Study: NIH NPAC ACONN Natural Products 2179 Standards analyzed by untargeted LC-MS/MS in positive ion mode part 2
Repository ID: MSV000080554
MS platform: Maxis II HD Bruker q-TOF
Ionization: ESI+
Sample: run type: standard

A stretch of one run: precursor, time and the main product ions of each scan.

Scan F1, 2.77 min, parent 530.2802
119.0843 54
133.0684 49
197.1269 41
218.1570 100
250.1222 37
251.1461 40
252.1517 35
382.2379 50
416.2464 80
434.2598 84

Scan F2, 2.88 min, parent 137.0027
76.9967 18
77.9861 42
86.0031 33
86.9921 68
95.0084 89
95.9984 100
97.0049 12
99.0026 5
104.0145 41
116.0069 22

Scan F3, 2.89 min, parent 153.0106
78.9961 66
79.0217 21
97.0076 100
101.0136 30
104.9546 24
110.0259 23
119.9343 24
123.0062 59
140.9790 50
141.0159 22

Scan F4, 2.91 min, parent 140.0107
78.9954 26
89.9884 10
97.0088 100
98.9864 11
99.0037 25
110.0071 35
118.0189 11
122.9846 16
124.9625 29
125.9713 34

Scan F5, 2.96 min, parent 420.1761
130.0657 100
131.0688 10
135.0462 8
165.0568 43
166.0581 10
181.0516 6
325.1271 74
411.1713 49
411.6700 14
420.1745 15

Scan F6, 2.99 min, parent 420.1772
122.0356 9
130.0659 100
135.0470 8
165.0558 83
166.0594 13
181.0537 19
182.0531 9
325.1302 30
411.1747 33
411.6627 12

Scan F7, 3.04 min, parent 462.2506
109.1023 29
124.0018 40
165.0571 30
200.0553 59
202.0737 24
228.0467 27
246.0592 50
426.2273 41
444.2440 39
462.2463 100

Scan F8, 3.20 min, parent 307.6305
95.0877 24
119.0844 37
122.0395 27
165.0556 100
166.0567 24
170.9548 34
188.9655 31
232.0847 44
256.0833 58
274.0976 39

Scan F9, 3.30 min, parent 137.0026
77.9853 25
86.0034 25
86.9940 100
95.0098 96
95.9989 91
99.0055 9
100.9810 9
102.9551 9
104.0155 55
116.0064 33

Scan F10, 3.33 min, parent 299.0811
97.9983 10
145.0178 10
150.0266 15
165.0567 100
181.0120 9
181.0372 9
223.0298 9
269.0764 9
295.0851 29
297.0680 10

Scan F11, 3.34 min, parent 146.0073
86.0034 46
90.9485 25
95.0080 100
95.9975 24
98.9978 22
100.9458 25
104.0146 34
124.9902 25
134.9217 32
136.9168 29

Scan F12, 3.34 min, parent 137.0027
76.9992 19
77.9890 30
86.0038 27
86.9935 76
95.0090 100
95.9821 8
96.0000 60
97.0023 11
104.0143 34
116.0057 16

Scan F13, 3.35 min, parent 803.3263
138.0919 4
165.0556 30
166.0881 4
271.1696 2
300.1969 4
366.2456 9
384.2560 48
385.2576 9
402.2658 100
403.2702 22

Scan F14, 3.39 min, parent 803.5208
138.0932 4
165.0546 100
166.0573 8
220.1706 4
366.2509 6
367.2434 4
384.2538 26
385.2575 5
402.2663 36
403.2674 8

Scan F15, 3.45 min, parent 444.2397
124.0025 67
140.0352 22
182.0471 41
200.0544 100
210.0449 20
225.1623 19
228.0512 50
246.0593 46
426.2305 73
444.2444 27

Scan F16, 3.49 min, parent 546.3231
168.0818 17
181.0890 22
196.1127 100
197.1155 17
198.1283 10
250.1620 9
276.1734 11
468.2915 13
528.3130 17
546.3253 43

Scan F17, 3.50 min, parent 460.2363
107.0856 29
114.0554 43
119.0855 36
124.0025 62
165.0537 44
200.0564 55
233.1875 29
246.0578 29
322.1276 34
460.2351 100

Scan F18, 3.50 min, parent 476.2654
101.0590 39
105.0700 48
119.0850 100
121.1035 44
145.1022 42
200.0536 57
216.0891 46
440.2374 56
458.2509 50
476.2621 88

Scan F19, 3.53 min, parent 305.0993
91.0562 40
110.9760 31
119.0865 100
128.0129 29
135.0800 55
141.0247 37
146.9975 30
167.0018 26
177.0037 23
208.0633 43

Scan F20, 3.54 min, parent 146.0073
86.9934 27
87.9067 15
95.0081 100
95.9968 39
97.0002 12
107.0067 15
107.0217 13
107.9742 16
108.0094 14
116.0044 12

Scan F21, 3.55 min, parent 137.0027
76.9972 9
77.9616 7
77.9875 32
86.0026 23
86.9924 100
87.9977 13
95.0098 91
95.9988 83
104.0145 58
116.0053 19

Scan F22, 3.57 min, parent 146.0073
70.9570 85
87.9275 34
94.9166 54
95.0071 60
97.0048 31
104.0152 99
108.1172 37
118.9630 56
124.9880 43
134.9198 100

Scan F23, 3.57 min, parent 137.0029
86.0037 26
86.9921 62
95.0091 100
95.9987 54
97.0019 9
99.0076 13
102.9517 9
104.0148 40
116.0064 17
125.0141 15

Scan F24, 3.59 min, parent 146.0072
72.9369 25
77.9476 20
85.9998 27
86.9921 26
90.9479 27
95.0003 33
95.9982 100
104.0106 54
108.0125 21
136.9245 23

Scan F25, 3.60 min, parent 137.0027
77.9850 17
86.0039 45
86.9925 100
87.9981 11
95.0096 45
95.9982 100
102.9543 10
104.0141 55
116.0078 27
125.0114 13

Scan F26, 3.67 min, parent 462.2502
110.0252 100
119.0846 53
126.0546 65
143.0843 45
152.0709 41
168.0681 43
217.1967 59
246.0616 40
416.2501 59
444.2424 60

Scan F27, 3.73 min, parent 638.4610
165.0555 3
230.1526 3
247.1709 3
306.2071 20
308.2197 9
334.2340 3
353.2317 9
354.2372 3
355.2436 6
638.4668 100

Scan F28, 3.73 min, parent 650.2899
296.0880 83
556.2284 71
557.2281 37
564.2094 35
574.2369 100
575.2409 51
614.2614 52
622.2773 47
631.2663 38
632.2787 46

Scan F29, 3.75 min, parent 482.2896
119.0877 2
130.0682 2
152.9869 2
171.0024 1
296.2743 2
376.4525 2
406.2376 1
424.2484 12
425.2153 2
482.2892 100

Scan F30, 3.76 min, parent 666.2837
282.0677 29
310.0630 30
550.2007 89
551.2036 30
552.2068 26
590.2350 52
620.2802 100
648.2726 98
649.2812 33
666.2879 83

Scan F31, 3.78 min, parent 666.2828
310.0631 29
550.2012 55
551.2045 23
590.2297 47
620.2802 69
621.2850 35
648.2782 100
649.2797 26
650.2806 23
666.2825 45

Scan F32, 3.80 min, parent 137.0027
76.9964 16
77.9861 31
86.0049 26
86.9933 59
90.0016 14
95.0084 100
95.9993 72
104.0151 76
105.0030 7
116.0069 13

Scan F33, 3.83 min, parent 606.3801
159.1024 23
212.1060 18
484.2903 18
501.2923 61
502.2986 52
552.3494 41
553.3527 17
570.3605 100
571.3676 30
588.3732 26

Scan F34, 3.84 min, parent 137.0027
76.9971 10
77.9885 16
86.0030 33
86.9921 100
95.0091 61
95.9979 51
102.9571 10
104.0128 42
116.0051 13
125.0105 10

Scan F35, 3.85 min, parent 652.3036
296.0825 11
364.1430 11
558.2452 14
576.2533 100
577.2573 28
578.2531 20
616.2839 26
634.2958 39
635.2976 12
652.3049 26

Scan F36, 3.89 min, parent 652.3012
564.2177 34
565.2219 28
576.2563 100
577.2542 21
616.2853 42
617.2947 23
618.2889 19
634.2967 75
635.2993 43
636.2985 19

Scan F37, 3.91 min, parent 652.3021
562.2390 20
564.2182 31
565.2280 28
566.2308 22
576.2543 56
577.2623 18
616.2869 72
617.2892 29
634.2983 100
635.3023 45

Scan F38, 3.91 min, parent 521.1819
95.0502 21
185.0574 22
213.0577 73
241.0862 33
269.0797 19
273.0751 22
393.1081 15
461.1630 100
462.1837 18
521.1832 61

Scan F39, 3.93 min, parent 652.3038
364.1441 28
564.2198 20
565.2174 25
576.2565 100
577.2556 21
616.2934 59
617.2928 30
634.2930 63
636.2981 24
652.3043 30

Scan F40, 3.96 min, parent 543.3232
81.0700 8
130.0661 100
147.1175 8
175.1479 8
201.1284 10
203.1440 10
255.0781 21
525.3143 23
526.3055 8
543.3269 9

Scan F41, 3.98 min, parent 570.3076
107.0863 51
138.0961 18
166.0873 100
207.0669 30
224.1438 18
346.1654 33
456.2078 20
516.2793 23
534.2917 32
552.2992 30

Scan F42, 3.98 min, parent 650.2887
556.2263 100
557.2273 37
558.2263 16
562.2073 21
563.2067 18
574.2365 54
575.2431 15
576.2428 20
632.2784 29
633.2800 16

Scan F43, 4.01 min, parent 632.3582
210.0892 13
262.1213 11
528.2746 12
546.2891 100
547.2905 38
558.2433 35
564.2991 17
598.2744 12
614.3592 22
632.3663 65

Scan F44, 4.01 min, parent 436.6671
134.9807 100
147.0347 31
152.9896 90
171.0018 43
231.0045 26
262.1186 59
274.1196 27
367.6677 32
397.6626 42
406.6653 40

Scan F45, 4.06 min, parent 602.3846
193.0882 17
194.0977 51
210.0929 20
262.1597 100
263.1627 20
500.2847 23
514.2950 95
515.3052 71
516.3110 18
584.3727 32

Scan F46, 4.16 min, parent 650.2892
376.1100 24
414.1270 33
452.1455 24
538.2217 24
544.1879 49
545.1962 29
596.2515 35
614.2717 62
632.2780 70
650.2910 100

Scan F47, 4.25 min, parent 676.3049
296.0798 12
332.1182 23
589.2247 25
590.2334 18
600.2573 100
601.2578 49
602.2579 21
640.2903 16
658.2824 13
676.3121 11

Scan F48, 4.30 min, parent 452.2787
121.0678 2
135.0750 2
151.0046 3
228.1000 100
229.1053 11
246.1102 5
247.1718 3
330.2457 4
367.0667 2
452.2787 24

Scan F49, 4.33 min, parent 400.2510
109.1010 41
119.0850 45
133.1019 36
147.1165 61
156.0671 69
200.0578 38
203.1805 64
312.1554 43
382.2391 100
400.2519 52

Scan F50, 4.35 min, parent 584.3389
438.2107 14
456.2229 15
497.2558 36
498.2686 23
508.2916 19
514.2623 48
515.2651 27
566.3303 59
567.3293 18
584.3417 100

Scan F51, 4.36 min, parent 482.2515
238.0699 6
264.0482 8
265.0527 1
280.0800 1
282.0594 12
283.0612 1
422.2401 1
464.2478 1
465.2469 1
482.2527 100

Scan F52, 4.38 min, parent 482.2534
85.0997 1
119.0838 1
149.0959 1
238.0662 4
264.0517 10
280.0750 1
282.0611 15
422.2392 1
464.2509 2
482.2531 100

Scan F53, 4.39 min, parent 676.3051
149.1047 15
284.0458 15
332.1377 15
589.2289 18
590.2422 17
600.2575 100
601.2559 45
602.2549 25
640.2807 18
676.3145 19

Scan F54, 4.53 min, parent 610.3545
206.0991 34
245.1191 27
246.1249 22
249.1560 29
350.1880 22
392.1972 25
523.2766 81
592.3387 29
593.3806 30
610.3519 100

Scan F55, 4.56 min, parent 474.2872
96.0419 37
109.1002 43
133.1006 31
200.0543 32
201.1643 81
203.1806 34
241.1988 27
242.0677 34
456.2781 100
474.2838 41

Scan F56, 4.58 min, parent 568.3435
245.1201 28
246.1275 100
247.1317 25
314.1884 24
332.2011 22
481.2615 30
482.2733 18
498.2625 31
550.3342 39
568.3439 81

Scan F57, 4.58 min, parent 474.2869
101.0577 25
109.1003 28
131.0774 41
156.0647 26
198.0720 24
201.1674 37
203.1802 45
217.1970 31
456.2773 100
474.2831 35

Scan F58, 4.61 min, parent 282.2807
95.0857 42
107.0862 38
128.1100 34
135.1153 100
142.1269 38
149.1338 70
151.1509 41
226.2173 34
247.2398 86
265.2481 92

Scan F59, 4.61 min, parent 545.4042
107.0505 2
107.0881 3
119.0848 3
135.1125 2
213.9857 2
236.8528 2
349.1867 2
468.2372 3
528.4847 2
545.4067 100

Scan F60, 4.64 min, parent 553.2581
223.0662 6
251.0500 7
255.2406 7
307.1150 10
317.1254 8
328.0927 6
363.1663 17
387.0992 6
475.3131 7
553.2585 100

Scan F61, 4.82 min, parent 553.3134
225.0461 14
251.0470 100
299.0592 9
307.1103 66
363.1277 8
363.1715 97
364.1787 14
419.2368 62
420.2416 13
475.3009 20

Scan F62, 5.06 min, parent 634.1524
147.0663 2
151.9752 2
225.0439 3
228.0417 2
287.0159 2
302.0629 2
468.2321 3
522.0514 1
558.2361 2
634.1534 100

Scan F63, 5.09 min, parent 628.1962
73.0469 11
91.0585 31
223.0655 39
225.0435 60
281.0516 13
285.0114 37
299.0619 100
355.0688 83
356.0710 16
371.1004 51

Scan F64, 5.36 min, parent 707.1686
224.0652 1
225.0441 2
227.0425 2
287.0070 2
301.0623 2
357.0667 2
359.0623 1
362.0279 1
371.1637 1
707.1729 100

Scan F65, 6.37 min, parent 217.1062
80.9459 16
135.0791 7
137.9182 9
148.9863 9
154.9668 5
168.9866 7
217.1053 100

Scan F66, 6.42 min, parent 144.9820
75.9397 6
94.9544 5
98.9518 20
121.9652 100
131.9584 23

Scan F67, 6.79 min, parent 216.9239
80.9488 70
94.8983 33
115.9665 47
135.0647 56
139.9303 100
142.0408 39
143.0708 84

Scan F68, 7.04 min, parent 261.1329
74.0621 7
75.9350 6
116.9640 5
147.0809 7
152.9895 5
170.9962 11
194.0125 14
214.1645 6
228.8906 6
261.1319 100

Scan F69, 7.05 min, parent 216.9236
90.9775 70
114.9952 46
123.0817 100
187.0871 43
187.1260 55

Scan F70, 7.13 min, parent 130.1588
130.0662 19
130.1355 9
130.1594 100

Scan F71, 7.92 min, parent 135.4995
72.9347 57
86.0037 23
86.9928 100
90.9452 17
95.0084 96
95.9982 77
104.0126 54
108.9556 18
116.9060 17
125.0052 19

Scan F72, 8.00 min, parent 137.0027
77.9875 29
86.0026 24
86.9929 60
87.9959 11
95.0089 100
95.9985 63
97.0017 7
104.0144 39
116.0063 27
125.0119 8

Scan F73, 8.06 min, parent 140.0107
78.9963 33
89.9933 6
97.0063 100
99.0038 80
110.0071 24
111.0244 8
117.0129 10
124.9627 40
124.9993 7
126.9411 6

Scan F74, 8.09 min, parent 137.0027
77.9864 24
86.0028 30
86.9924 65
95.0091 100
95.9991 66
97.0012 9
102.9505 7
104.0147 62
116.0069 11
125.0113 12

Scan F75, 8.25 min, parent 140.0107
78.9967 72
80.9887 46
97.0085 100
99.0028 55
102.9796 43
117.0150 44
119.0156 66
122.9833 44
124.9659 54
125.9684 35

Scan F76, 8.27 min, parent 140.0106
78.9980 16
79.0207 22
87.9926 11
97.0085 100
99.0026 45
101.9932 12
110.0073 19
119.0106 11
123.9717 18
124.9650 39

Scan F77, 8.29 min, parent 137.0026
77.9877 22
86.0029 40
86.9936 89
95.0084 75
95.9986 100
97.0092 8
97.9987 6
104.0131 24
105.0051 11
118.9952 6

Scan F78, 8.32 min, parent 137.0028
71.0052 7
77.9881 11
80.0095 6
86.0024 23
86.9918 100
95.0096 84
95.9982 53
104.0136 43
108.0102 9
115.9973 6

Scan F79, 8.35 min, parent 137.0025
76.9967 10
77.9870 40
78.0127 7
80.0135 8
86.0034 34
86.9917 68
95.0090 100
95.9980 77
104.0127 50
116.0042 10

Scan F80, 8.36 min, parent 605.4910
137.9229 13
150.9524 8
152.9472 56
155.9320 21
170.9591 100
544.5004 9
545.4910 63
545.9893 11
546.4828 10
575.4868 13

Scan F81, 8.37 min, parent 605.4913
152.9477 56
153.9395 9
155.9333 25
170.9580 100
174.9467 9
188.9689 30
545.4907 84
545.9855 19
565.9673 8
575.4966 20

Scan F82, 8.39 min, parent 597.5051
95.0100 11
136.9794 13
152.9517 13
154.9856 13
170.9623 15
507.5009 10
519.4938 40
528.5026 100
528.9993 17
545.4858 12

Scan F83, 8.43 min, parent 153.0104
72.9355 16
78.9951 21
79.0231 15
90.9472 24
97.0071 100
108.9899 22
118.0182 18
123.0077 30
140.9780 22
141.0139 29

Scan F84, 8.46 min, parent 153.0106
78.9992 42
90.9481 39
97.0079 100
101.0135 36
104.9943 41
108.9893 24
123.0081 50
138.9527 27
140.9790 27
141.0167 48
